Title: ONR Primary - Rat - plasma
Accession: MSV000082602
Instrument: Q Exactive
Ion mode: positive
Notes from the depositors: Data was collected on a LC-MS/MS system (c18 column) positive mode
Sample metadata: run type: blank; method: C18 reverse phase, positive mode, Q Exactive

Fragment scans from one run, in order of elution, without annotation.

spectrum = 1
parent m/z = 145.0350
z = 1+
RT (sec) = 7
M/Z,int
122.0191,100.00
84.9596,19.85
97.0076,11.11
121.9663,7.70
102.9703,4.68

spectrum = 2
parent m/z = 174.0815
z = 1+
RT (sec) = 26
M/Z,int
151.9375,100.00
174.0808,64.14
149.9404,28.41
133.9270,24.89
92.9002,14.26
56.9652,12.08
90.9031,11.88
118.9674,10.79
150.9439,9.52
131.9743,7.55

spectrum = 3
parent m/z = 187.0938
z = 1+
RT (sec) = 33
M/Z,int
187.0941,100.00
88.0215,40.99
98.9279,4.96
73.0385,4.21
90.0004,4.07
78.9655,3.76

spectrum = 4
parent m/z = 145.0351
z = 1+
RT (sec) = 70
M/Z,int
122.0191,100.00
84.9597,17.15
97.0076,11.76
121.9660,7.84

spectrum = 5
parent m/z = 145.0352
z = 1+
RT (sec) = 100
M/Z,int
122.0192,100.00
84.9598,20.24
97.0076,10.13
121.9663,4.61

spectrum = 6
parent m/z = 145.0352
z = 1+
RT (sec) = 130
M/Z,int
122.0192,100.00
84.9598,11.77
97.0076,11.24
121.9662,7.56

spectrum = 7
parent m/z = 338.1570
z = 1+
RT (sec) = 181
M/Z,int
338.1577,100.00
335.8284,3.40
94.8892,2.70
172.1216,2.62

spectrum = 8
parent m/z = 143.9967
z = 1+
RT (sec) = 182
M/Z,int
122.0191,100.00
84.9598,81.93
120.0236,63.48
97.0077,26.54
102.9703,19.31
121.9662,14.17
120.9808,9.50
60.9580,4.99

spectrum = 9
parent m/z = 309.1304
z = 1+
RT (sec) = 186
M/Z,int
309.1306,100.00
80.9479,15.62
181.1161,9.61
249.7853,7.86
61.8944,5.56

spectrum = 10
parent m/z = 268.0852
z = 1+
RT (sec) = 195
M/Z,int
245.0694,100.00
227.0590,52.93
263.0797,44.63
189.0416,4.81
171.0325,4.03

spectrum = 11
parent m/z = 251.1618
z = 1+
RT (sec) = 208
M/Z,int
251.1614,100.00
229.0748,18.65
247.0859,7.58
80.9478,6.67
112.9295,4.50
180.7943,4.46

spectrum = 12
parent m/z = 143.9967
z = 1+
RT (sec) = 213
M/Z,int
122.0192,100.00
84.9597,71.63
120.0235,53.42
97.0077,23.96
102.9702,17.60
121.9661,15.11
120.9806,8.81
79.0180,6.63
88.0232,4.63

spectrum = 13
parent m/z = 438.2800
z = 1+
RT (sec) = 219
M/Z,int
438.2852,100.00
274.2161,30.40
292.2274,6.51
183.9487,3.96
65.9997,2.38

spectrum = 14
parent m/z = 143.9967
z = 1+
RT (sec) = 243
M/Z,int
122.0192,100.00
84.9598,69.73
120.0236,48.02
97.0076,22.90
121.9661,18.37
102.9703,14.14
79.0181,11.57
120.9810,8.22
88.0230,6.39
60.9581,5.31

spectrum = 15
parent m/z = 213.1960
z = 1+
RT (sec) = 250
M/Z,int
149.9403,100.00
213.1957,44.75
131.9298,35.67
88.0757,12.35
90.9031,9.27
167.9508,4.87
145.0425,4.66
173.0008,4.02

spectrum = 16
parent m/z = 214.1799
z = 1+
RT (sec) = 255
M/Z,int
149.9405,100.00
131.9297,33.86
90.9032,12.43
141.0001,6.29
167.9510,5.98
88.0755,5.79

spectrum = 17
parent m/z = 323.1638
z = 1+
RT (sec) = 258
M/Z,int
300.1475,100.00
318.1582,31.84
282.1369,21.33
109.1444,4.93

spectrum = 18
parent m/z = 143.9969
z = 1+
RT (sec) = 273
M/Z,int
122.0192,100.00
84.9598,62.65
121.9661,47.83
120.0237,37.84
97.0077,20.68
79.0181,16.26
102.9703,14.56
88.0234,11.72
62.9295,9.96
60.9581,8.14

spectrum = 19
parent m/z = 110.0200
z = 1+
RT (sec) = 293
M/Z,int
87.0041,100.00
96.0093,15.23
77.9988,5.39

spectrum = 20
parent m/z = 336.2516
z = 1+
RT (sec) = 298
M/Z,int
336.2514,100.00
105.0701,27.15
304.2268,11.11
318.2448,6.87

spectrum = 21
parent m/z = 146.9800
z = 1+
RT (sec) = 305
M/Z,int
123.9643,100.00
124.0149,21.12
64.9276,17.81
105.9536,8.28

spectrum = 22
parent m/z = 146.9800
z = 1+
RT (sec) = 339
M/Z,int
123.9644,100.00
124.0150,25.02
64.9276,22.11
105.9539,8.12
122.0193,5.13

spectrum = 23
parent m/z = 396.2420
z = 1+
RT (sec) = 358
M/Z,int
373.2263,100.00
355.2143,96.88
379.3122,14.48
285.8193,7.31
213.0793,7.10
198.9269,7.02

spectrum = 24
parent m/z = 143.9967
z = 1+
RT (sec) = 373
M/Z,int
121.9661,100.00
122.0191,39.50
84.9597,28.83
79.0180,20.02
88.0231,19.46
62.9293,17.72
120.9648,9.28
120.0237,8.82
102.9702,7.45
60.9581,6.21

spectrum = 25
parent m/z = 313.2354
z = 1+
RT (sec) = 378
M/Z,int
313.2340,100.00
248.9006,32.35
192.9107,26.12
266.9120,8.07
84.9601,6.88
67.0545,5.93
116.0085,5.91
221.8023,5.87

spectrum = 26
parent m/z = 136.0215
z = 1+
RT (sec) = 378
M/Z,int
136.0215,100.00
93.0700,2.37
121.0888,2.32
111.9683,2.18
95.0859,2.10
70.9416,1.73
91.0542,1.39

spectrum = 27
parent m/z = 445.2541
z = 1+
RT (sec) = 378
M/Z,int
445.2557,100.00
129.0545,11.53
69.0339,11.23
81.0699,6.92
95.0858,6.60
147.8342,6.57
66.9105,6.19
62.9403,5.31

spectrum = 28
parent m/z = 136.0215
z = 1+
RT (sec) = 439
M/Z,int
136.0214,100.00
81.0699,3.38
93.0697,2.84
107.0854,2.45
70.9421,2.44
121.0883,2.17
67.0546,1.73
91.0541,1.64
111.9680,1.56

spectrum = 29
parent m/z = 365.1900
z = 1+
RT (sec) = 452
M/Z,int
301.1456,100.00
319.1566,95.51
281.1189,33.86
80.9478,17.55
299.1295,12.43
224.1540,8.07
77.0111,6.88
87.0692,6.57
62.0581,6.29
73.0585,5.96

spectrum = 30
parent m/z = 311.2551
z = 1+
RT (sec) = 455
M/Z,int
311.2550,100.00
80.9478,12.12
69.0702,11.15
100.0153,8.22
251.1408,7.39
114.1025,7.24
239.9370,7.15
178.1508,7.05
126.0630,6.83
63.9428,6.15

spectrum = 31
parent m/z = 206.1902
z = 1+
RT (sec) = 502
M/Z,int
206.1904,100.00
115.9640,99.27
133.9745,38.53
113.9636,15.65
184.0020,14.43
80.9481,14.39
131.9739,6.54
165.9910,6.51
114.9661,5.81
116.0532,4.06

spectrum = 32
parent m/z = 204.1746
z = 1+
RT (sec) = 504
M/Z,int
204.1747,100.00
113.9637,80.71
131.9742,41.21
154.9904,7.26
72.9374,6.84
112.9666,6.02
148.1116,3.41

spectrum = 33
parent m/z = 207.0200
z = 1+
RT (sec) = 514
M/Z,int
115.9640,100.00
133.9745,37.11
80.9480,12.68
184.0018,10.68
165.9908,6.08
116.9718,5.51
113.9636,4.92

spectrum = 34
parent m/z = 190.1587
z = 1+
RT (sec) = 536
M/Z,int
190.1591,100.00
149.0233,29.93
172.0874,4.40
159.0521,3.82

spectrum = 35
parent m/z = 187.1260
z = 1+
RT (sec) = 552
M/Z,int
187.1231,100.00
88.0216,65.33
122.9644,57.76
83.0856,12.37
145.9805,12.35
154.9539,8.66
100.9646,5.14
67.0376,4.94
117.8894,4.94

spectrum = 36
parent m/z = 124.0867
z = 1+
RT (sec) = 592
M/Z,int
124.0868,100.00
61.0723,2.86

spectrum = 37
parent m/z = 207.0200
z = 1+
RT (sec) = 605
M/Z,int
115.9640,100.00
133.9745,41.75
184.0008,15.36
165.9907,8.11
116.9719,5.96

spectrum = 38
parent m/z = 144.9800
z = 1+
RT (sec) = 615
M/Z,int
121.9661,100.00
62.9294,21.78
103.9554,10.21
120.9648,6.96
144.9819,6.02

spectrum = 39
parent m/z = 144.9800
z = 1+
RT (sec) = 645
M/Z,int
121.9660,100.00
62.9294,21.03
103.9554,10.45

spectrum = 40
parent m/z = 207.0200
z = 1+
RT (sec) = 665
M/Z,int
115.9641,100.00
133.9745,34.45
184.0017,10.20
116.9717,6.99
165.9908,6.74

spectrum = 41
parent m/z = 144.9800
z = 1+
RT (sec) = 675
M/Z,int
121.9661,100.00
62.9294,20.31
103.9555,11.39
120.9650,6.88
144.9821,4.99

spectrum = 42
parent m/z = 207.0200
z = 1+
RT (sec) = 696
M/Z,int
115.9640,100.00
133.9746,42.72
184.0014,13.87
165.9906,7.07

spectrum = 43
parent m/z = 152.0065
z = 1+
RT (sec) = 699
M/Z,int
88.0042,100.00
97.0095,62.16
111.0201,20.10
115.9641,18.93
133.9739,14.34
138.9798,13.92
98.0072,11.74
89.0021,11.04
100.0138,7.31
106.0149,4.50

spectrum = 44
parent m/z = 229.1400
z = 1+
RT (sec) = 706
M/Z,int
211.1260,100.00
229.1382,18.88
148.0870,7.43
212.1294,5.98
90.9765,5.70
207.0013,4.40
153.1385,4.16

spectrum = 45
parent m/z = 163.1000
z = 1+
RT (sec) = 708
M/Z,int
113.9636,100.00
163.0974,81.10
131.9741,51.90
72.9373,35.28
90.9476,15.20
140.9906,14.27
121.9660,8.53
139.9763,5.32
71.9296,4.76

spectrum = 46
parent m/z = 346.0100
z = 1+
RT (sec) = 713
M/Z,int
112.0994,100.00
302.0176,27.22
70.0653,18.02
299.8874,13.34
90.9477,5.82
243.0054,5.47
72.9373,5.22
99.9481,4.90
116.9506,4.83

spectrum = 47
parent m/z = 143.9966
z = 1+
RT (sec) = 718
M/Z,int
121.9661,100.00
84.9598,61.28
122.0191,47.83
79.0180,38.48
88.0232,24.46
120.9649,20.12
62.9294,17.42
102.9702,13.82
120.0235,11.04
103.9555,9.26

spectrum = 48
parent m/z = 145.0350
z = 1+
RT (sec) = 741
M/Z,int
122.0191,100.00
121.9661,22.42
84.9597,12.23
97.0075,10.11
62.9294,4.12
